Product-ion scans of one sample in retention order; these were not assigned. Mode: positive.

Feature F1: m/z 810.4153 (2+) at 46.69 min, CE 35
[679.873,318] [680.644,266] [722.604,128] [736.584,999] [737.524,227] [788.078,151] [801.874,128] [1164.420,190] [1165.514,124] [1221.508,91]

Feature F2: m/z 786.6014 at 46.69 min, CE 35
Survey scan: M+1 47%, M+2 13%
[502.344,488] [524.458,999] [525.359,283] [541.389,290] [559.513,286] [645.636,332] [672.831,368] [725.247,349] [736.788,378] [767.292,770]

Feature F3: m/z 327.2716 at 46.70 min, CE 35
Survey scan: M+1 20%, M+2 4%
[143.096,45] [214.142,83] [228.272,59] [250.225,85] [282.224,41] [309.669,425] [310.309,999]

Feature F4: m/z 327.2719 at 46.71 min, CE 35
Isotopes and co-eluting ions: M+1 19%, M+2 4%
[129.066,56] [143.029,51] [213.050,79] [227.165,54] [249.268,77] [291.223,42] [309.180,999] [310.247,196]

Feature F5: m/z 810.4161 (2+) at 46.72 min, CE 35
[665.932,97] [679.786,253] [680.388,200] [680.992,108] [722.605,124] [736.593,999] [737.615,181] [801.697,142] [1164.438,208] [1165.496,108]

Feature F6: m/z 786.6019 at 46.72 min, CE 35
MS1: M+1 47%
[502.433,709] [503.441,543] [506.530,648] [507.501,627] [524.388,999] [525.487,501] [673.147,632] [750.746,440] [767.245,787] [771.278,674]

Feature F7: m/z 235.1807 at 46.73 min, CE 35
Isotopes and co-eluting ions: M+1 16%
[86.070,999] [87.052,468] [151.117,80] [166.071,622]

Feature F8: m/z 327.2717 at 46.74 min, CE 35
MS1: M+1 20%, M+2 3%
[129.057,50] [213.093,92] [227.071,54] [249.124,90] [291.212,45] [309.173,999] [310.224,149]

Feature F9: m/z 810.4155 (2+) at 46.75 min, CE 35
[666.152,117] [679.785,270] [680.388,182] [681.053,111] [736.555,999] [737.501,231] [788.557,103] [801.750,111] [1164.444,183] [1165.519,122]

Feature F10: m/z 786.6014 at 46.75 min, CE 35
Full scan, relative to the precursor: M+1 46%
[502.468,839] [503.541,340] [506.448,785] [519.241,646] [520.509,349] [524.356,999] [561.259,446] [767.096,869] [768.241,570] [769.715,653]

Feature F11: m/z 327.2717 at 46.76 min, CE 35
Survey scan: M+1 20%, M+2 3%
[214.129,48] [250.297,66] [292.302,59] [310.237,999]

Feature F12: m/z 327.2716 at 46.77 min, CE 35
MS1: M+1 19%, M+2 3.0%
[129.103,48] [213.066,67] [227.196,52] [249.165,97] [291.198,42] [309.166,999] [310.291,168]

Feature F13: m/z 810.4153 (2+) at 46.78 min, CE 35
[666.063,166] [680.083,493] [681.059,106] [723.188,103] [736.598,999] [737.595,170] [801.735,155] [1164.403,187] [1165.472,105] [1221.470,100]

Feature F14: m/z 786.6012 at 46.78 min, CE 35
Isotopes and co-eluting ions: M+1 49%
[502.441,999] [506.437,297] [519.075,505] [519.955,520] [524.444,972] [727.496,477] [766.296,353] [767.468,887] [768.685,429] [771.331,402]

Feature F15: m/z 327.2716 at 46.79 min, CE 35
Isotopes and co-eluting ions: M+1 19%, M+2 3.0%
[214.229,55] [250.232,53] [292.263,51] [310.149,999]

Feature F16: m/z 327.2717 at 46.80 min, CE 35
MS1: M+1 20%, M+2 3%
[129.008,61] [143.131,42] [213.140,72] [227.064,67] [249.137,90] [291.228,45] [309.178,999] [310.270,159]

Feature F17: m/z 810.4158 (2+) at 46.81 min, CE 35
[666.113,122] [679.813,261] [680.518,294] [722.673,116] [736.585,999] [737.611,177] [787.859,102] [801.917,116] [1164.428,182] [1165.492,120]

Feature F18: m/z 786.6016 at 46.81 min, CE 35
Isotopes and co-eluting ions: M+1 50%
[502.438,564] [506.384,406] [519.371,380] [524.292,999] [673.499,469] [725.261,343] [727.397,369] [767.430,361] [769.337,431] [771.550,330]

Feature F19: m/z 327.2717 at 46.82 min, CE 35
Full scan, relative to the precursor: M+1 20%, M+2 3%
[214.134,41] [292.295,50] [310.166,999]

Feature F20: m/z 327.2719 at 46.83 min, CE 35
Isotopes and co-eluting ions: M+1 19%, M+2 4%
[128.971,65] [213.185,78] [227.068,69] [249.132,103] [291.275,50] [309.178,999] [310.214,172]

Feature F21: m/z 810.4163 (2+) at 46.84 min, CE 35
[666.060,127] [679.852,295] [680.618,267] [722.565,115] [736.585,999] [737.586,168] [787.783,89] [801.905,151] [1164.505,185] [1165.487,108]

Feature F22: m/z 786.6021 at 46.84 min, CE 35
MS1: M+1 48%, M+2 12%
[502.268,902] [524.451,959] [561.336,646] [580.584,872] [726.518,479] [766.435,634] [767.498,938] [768.714,919] [769.441,999] [771.559,616]

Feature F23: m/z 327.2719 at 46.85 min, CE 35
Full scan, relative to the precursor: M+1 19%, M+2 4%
[129.060,49] [130.088,42] [214.178,58] [228.059,49] [250.252,79] [292.222,48] [310.236,999]

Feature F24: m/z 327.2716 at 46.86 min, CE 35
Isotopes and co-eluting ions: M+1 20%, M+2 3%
[129.061,58] [143.190,46] [213.101,75] [227.083,65] [249.138,90] [309.189,999] [310.213,178]

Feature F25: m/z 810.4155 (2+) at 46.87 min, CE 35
[666.088,189] [679.828,504] [680.540,419] [723.008,143] [736.369,999] [737.119,910] [788.556,150] [801.969,218] [1164.515,293] [1165.572,156]

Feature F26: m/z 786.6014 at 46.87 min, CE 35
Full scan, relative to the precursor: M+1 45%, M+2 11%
[502.461,547] [503.485,414] [519.267,348] [523.530,367] [524.394,809] [749.124,289] [766.508,341] [767.573,999] [769.615,343] [771.601,353]

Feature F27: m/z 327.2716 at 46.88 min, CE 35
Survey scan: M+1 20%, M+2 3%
[214.195,58] [228.233,46] [250.303,65] [292.272,56] [310.225,999]

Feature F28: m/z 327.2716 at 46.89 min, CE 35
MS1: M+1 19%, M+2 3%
[129.068,61] [143.087,44] [213.041,75] [227.092,68] [249.142,113] [309.167,999] [310.236,152]

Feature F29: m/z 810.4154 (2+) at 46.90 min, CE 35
[666.096,195] [680.081,725] [681.050,190] [722.668,210] [736.408,999] [737.140,899] [788.083,259] [801.807,220] [1164.430,290] [1165.506,176]

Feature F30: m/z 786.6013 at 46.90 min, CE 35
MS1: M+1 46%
[502.303,309] [503.366,177] [519.343,166] [520.551,205] [524.357,999] [731.550,175] [766.747,374] [767.672,427] [768.452,200] [771.541,208]

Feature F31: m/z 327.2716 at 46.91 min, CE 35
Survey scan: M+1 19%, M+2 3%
[129.036,43] [214.072,51] [228.150,44] [250.308,65] [292.205,51] [310.126,999]

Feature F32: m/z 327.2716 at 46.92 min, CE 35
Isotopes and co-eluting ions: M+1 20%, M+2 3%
[129.021,65] [213.101,71] [227.144,70] [249.233,65] [309.197,999] [310.205,156]

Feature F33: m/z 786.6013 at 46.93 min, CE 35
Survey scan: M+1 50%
[502.294,999] [503.372,355] [506.298,483] [524.496,626] [553.707,326] [727.021,459] [766.866,626] [768.144,548] [769.361,483] [771.403,332]

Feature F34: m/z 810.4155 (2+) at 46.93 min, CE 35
[665.860,145] [679.769,443] [680.522,496] [736.367,999] [737.063,876] [787.848,155] [788.538,150] [801.776,187] [1164.480,293] [1165.498,223]

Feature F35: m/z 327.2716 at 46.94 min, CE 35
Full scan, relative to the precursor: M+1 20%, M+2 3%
[214.059,55] [228.146,48] [250.258,56] [292.198,52] [309.342,74] [310.245,999]

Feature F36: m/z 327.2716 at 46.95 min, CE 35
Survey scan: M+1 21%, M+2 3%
[129.053,47] [142.962,68] [213.142,87] [226.983,55] [249.283,78] [309.182,999] [310.187,180]

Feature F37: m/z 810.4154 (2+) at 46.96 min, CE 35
[666.124,176] [680.112,700] [681.081,165] [722.681,213] [736.322,798] [737.071,999] [788.725,149] [801.742,202] [1164.431,257] [1165.485,175]

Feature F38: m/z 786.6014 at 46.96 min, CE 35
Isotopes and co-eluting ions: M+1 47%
[502.437,865] [506.269,486] [507.359,455] [524.318,958] [672.429,549] [766.461,624] [767.575,371] [768.274,620] [769.366,959] [771.046,999]

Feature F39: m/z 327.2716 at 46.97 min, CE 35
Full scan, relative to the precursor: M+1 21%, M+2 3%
[228.184,42] [292.214,47] [310.154,999]

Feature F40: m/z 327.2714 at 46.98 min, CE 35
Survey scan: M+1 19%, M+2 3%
[129.064,61] [143.094,50] [213.150,83] [227.129,59] [249.175,87] [309.195,999] [310.274,192]

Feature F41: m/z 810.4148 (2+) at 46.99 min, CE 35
[680.039,477] [681.038,103] [722.642,142] [736.605,999] [737.555,205] [788.021,178] [801.910,146] [1164.479,206] [1165.542,112] [1221.519,77]

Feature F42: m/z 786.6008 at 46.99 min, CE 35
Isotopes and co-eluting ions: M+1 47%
[502.414,816] [503.402,509] [506.441,423] [524.295,999] [561.449,433] [654.333,391] [749.496,570] [766.758,389] [767.479,955] [771.494,539]

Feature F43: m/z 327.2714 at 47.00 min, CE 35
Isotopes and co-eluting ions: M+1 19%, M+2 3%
[214.152,49] [228.178,41] [250.260,55] [292.245,56] [310.315,999]

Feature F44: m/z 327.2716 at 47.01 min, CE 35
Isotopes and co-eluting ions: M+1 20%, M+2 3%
[129.148,47] [143.071,46] [213.122,70] [227.197,49] [249.155,96] [309.183,999] [310.263,206]

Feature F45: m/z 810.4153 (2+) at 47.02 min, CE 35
[666.022,142] [680.065,500] [722.639,116] [736.572,999] [737.584,170] [788.001,144] [801.806,137] [1164.432,172] [1165.414,120] [1221.542,84]

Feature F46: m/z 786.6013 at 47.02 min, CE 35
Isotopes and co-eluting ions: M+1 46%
[502.431,999] [503.385,225] [524.519,283] [643.121,218] [766.379,245] [767.322,333] [768.321,294] [769.123,390] [770.995,272] [771.636,258]

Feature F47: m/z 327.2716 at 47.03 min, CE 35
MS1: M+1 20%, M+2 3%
[128.980,42] [214.196,45] [228.144,42] [292.334,47] [309.359,181] [310.248,999]

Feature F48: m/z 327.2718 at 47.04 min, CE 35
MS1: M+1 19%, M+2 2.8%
[129.048,55] [213.068,64] [227.068,51] [249.166,69] [309.165,999] [310.148,188]

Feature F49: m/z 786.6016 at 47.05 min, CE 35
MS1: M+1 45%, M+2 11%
[266.961,335] [502.419,800] [506.523,808] [507.423,362] [524.202,999] [525.078,541] [680.644,361] [766.513,337] [767.363,637] [769.535,593]

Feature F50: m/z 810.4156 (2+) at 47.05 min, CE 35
[680.046,518] [681.108,92] [722.620,130] [736.581,999] [737.497,189] [788.124,173] [801.877,148] [1065.462,80] [1164.432,196] [1165.536,122]

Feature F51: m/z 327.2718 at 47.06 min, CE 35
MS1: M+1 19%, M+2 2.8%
[228.225,41] [250.147,54] [292.160,49] [310.097,999]

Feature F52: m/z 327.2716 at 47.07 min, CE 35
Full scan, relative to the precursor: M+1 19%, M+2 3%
[129.090,47] [143.172,41] [213.138,64] [227.189,56] [249.131,89] [309.156,999] [310.155,162]

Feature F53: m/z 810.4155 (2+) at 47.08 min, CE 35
[679.764,271] [680.579,329] [722.578,155] [736.557,999] [737.609,218] [787.815,92] [788.618,101] [801.717,163] [1164.409,180] [1165.532,110]

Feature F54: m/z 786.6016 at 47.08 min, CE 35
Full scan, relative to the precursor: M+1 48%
[267.299,333] [502.439,999] [506.466,741] [524.388,666] [553.849,400] [603.607,399] [766.499,647] [767.308,675] [769.390,527] [771.041,550]

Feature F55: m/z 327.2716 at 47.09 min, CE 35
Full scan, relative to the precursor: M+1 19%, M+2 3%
[228.164,41] [250.245,54] [292.293,51] [310.133,999]

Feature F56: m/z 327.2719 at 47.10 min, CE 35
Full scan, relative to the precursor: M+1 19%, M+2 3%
[129.099,50] [143.124,41] [213.138,84] [227.190,51] [249.226,65] [291.190,44] [309.147,999] [310.306,155]

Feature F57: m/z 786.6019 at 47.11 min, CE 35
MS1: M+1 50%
[502.411,999] [506.509,623] [520.309,229] [524.391,778] [652.859,204] [727.582,288] [749.256,235] [767.160,309] [767.952,355] [771.295,236]

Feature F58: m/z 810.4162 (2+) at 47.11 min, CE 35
[666.092,119] [679.811,238] [680.500,277] [736.587,999] [737.609,173] [787.894,99] [788.649,96] [801.882,150] [1164.492,203] [1165.524,100]

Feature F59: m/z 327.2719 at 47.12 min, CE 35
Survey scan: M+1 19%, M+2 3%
[214.163,40] [228.227,43] [250.281,63] [292.185,56] [309.296,103] [310.251,999]

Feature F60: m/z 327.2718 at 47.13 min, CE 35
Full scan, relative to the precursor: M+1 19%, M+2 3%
[129.084,52] [143.059,42] [213.152,68] [227.046,47] [249.261,88] [291.215,42] [309.163,999] [310.178,179]

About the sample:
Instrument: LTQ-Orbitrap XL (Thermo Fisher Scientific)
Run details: blank injection
Data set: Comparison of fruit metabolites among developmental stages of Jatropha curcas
